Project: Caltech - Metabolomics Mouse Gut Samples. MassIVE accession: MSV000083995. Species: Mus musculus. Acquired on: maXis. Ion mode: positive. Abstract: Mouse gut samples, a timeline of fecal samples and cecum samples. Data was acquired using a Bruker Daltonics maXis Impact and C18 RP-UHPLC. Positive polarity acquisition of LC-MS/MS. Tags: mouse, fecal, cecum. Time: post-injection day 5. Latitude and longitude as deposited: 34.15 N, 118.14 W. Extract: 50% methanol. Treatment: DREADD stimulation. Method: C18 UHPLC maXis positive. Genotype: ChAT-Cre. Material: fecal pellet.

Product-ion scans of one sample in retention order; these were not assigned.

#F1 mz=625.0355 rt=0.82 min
393.970 3
455.986 2
475.994 3
477.989 4
540.006 12
558.017 3
622.029 100
623.032 19

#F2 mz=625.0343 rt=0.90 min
393.970 3
455.987 3
475.993 2
477.988 4
540.006 12
558.015 4
622.029 100
623.031 19

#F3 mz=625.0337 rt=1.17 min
393.971 2
455.988 2
475.992 3
477.989 4
540.006 11
558.015 3
622.029 100
623.031 19

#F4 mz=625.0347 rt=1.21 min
393.969 3
455.986 2
475.993 3
477.989 5
540.005 11
558.016 4
622.029 100
623.032 20

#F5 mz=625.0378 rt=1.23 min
393.970 3
413.977 2
455.988 3
475.992 3
477.989 5
540.004 11
558.017 5
622.029 100
623.032 18

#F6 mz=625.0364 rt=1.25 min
393.969 2
455.986 3
475.993 3
477.989 5
540.006 12
558.016 4
622.029 100
623.031 18

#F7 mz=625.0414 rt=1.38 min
393.971 3
455.985 2
475.993 3
477.988 5
540.005 12
558.017 4
622.029 100
623.032 18

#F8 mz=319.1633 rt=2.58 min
101.059 5
119.056 12
219.112 80
220.115 20
266.034 4
319.163 100

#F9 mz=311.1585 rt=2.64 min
84.080 5
101.057 9
111.056 5
112.037 8
149.068 8
193.093 22
194.107 6
209.131 12
211.104 18
212.101 6
293.149 10
309.178 12
311.157 100

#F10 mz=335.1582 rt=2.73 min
133.101 4
135.056 10
235.106 70
236.111 13
238.126 7
335.158 100

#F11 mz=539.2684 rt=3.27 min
86.097 4
363.205 6
481.263 20
482.269 5
539.266 100

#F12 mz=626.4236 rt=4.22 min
309.952 2
331.954 3
394.972 4
413.978 2
415.975 2
456.986 2
477.999 3
478.990 4
540.006 2
541.008 11
542.008 3
559.023 6
623.033 100
624.033 23
626.426 2

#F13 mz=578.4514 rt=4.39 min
122.025 6
412.326 3
430.334 5
448.344 4
456.314 4
488.292 3
542.427 11
543.433 5
560.439 12
561.442 5
562.451 3
576.336 3
578.452 100

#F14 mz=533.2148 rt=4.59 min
142.937 100
144.935 5
355.262 3
413.267 15
414.266 4
417.238 15
418.239 5
435.248 8
533.214 17

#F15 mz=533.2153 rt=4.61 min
142.937 100
160.947 4
242.081 3
397.303 4
399.222 3
413.261 11
414.271 4
415.316 13
416.323 5
417.239 8
435.244 4
530.307 3
533.218 16

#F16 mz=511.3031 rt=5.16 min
119.081 7
147.118 5
159.118 8
160.116 7
169.082 7
171.114 6
175.145 7
185.131 6
187.149 12
301.176 6
409.300 6
437.302 9
509.290 20
511.299 100

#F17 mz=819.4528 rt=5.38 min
269.064 1
281.067 1
299.075 1
343.063 2
361.072 12
362.079 3
427.221 1
427.715 1
449.264 1
481.366 1
819.453 100

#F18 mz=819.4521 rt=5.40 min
299.072 2
343.063 2
361.073 17
362.078 3
418.208 1
481.368 2
819.452 100

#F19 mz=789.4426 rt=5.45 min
313.052 5
331.062 32
332.064 6
481.368 2
789.441 100

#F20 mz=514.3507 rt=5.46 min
135.119 5
413.242 8
429.227 9
430.237 6
431.240 13
447.241 9
449.255 6
465.250 11
467.264 5
484.336 4
514.351 100

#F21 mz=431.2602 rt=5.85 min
119.084 7
135.077 3
373.253 24
374.260 4
431.261 100

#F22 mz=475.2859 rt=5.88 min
119.085 1
417.281 18
418.287 7
475.287 100

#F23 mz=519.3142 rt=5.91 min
127.877 2
184.073 3
461.304 16
519.313 100

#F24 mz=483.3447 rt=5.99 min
299.258 16
312.251 5
437.259 45
438.271 5
483.344 100

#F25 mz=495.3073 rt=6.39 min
124.998 4
184.072 34
258.115 4
493.293 11
495.307 100

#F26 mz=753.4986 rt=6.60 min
753.497 100

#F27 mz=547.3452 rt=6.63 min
489.339 13
490.339 2
491.349 1
547.345 100

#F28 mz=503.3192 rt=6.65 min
445.314 22
446.312 5
503.319 100

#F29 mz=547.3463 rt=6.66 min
485.264 4
486.263 3
489.340 15
490.345 4
547.346 100

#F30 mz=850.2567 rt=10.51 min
167.056 9
223.060 29
225.044 11
281.049 18
285.009 23
299.059 26
300.061 13
341.019 22
355.069 100
356.072 37
357.065 14
359.027 25
360.029 11
361.026 9
371.101 36
372.100 9
429.088 24
430.086 8

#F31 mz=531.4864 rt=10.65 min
201.120 5
307.104 7
316.799 5
318.793 5
363.168 10
363.783 10
406.785 8
424.800 6
529.376 5
531.488 100

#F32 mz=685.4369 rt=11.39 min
559.518 1
685.436 100

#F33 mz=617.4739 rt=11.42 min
289.946 4
351.959 4
393.973 7
455.995 4
475.992 6
477.990 11
540.004 27
541.006 4
558.018 9
559.518 100
560.518 43
561.529 7
615.582 6

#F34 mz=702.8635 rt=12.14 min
90.977 3
158.962 23
226.949 100
227.953 5
294.938 6
362.924 14
430.915 8
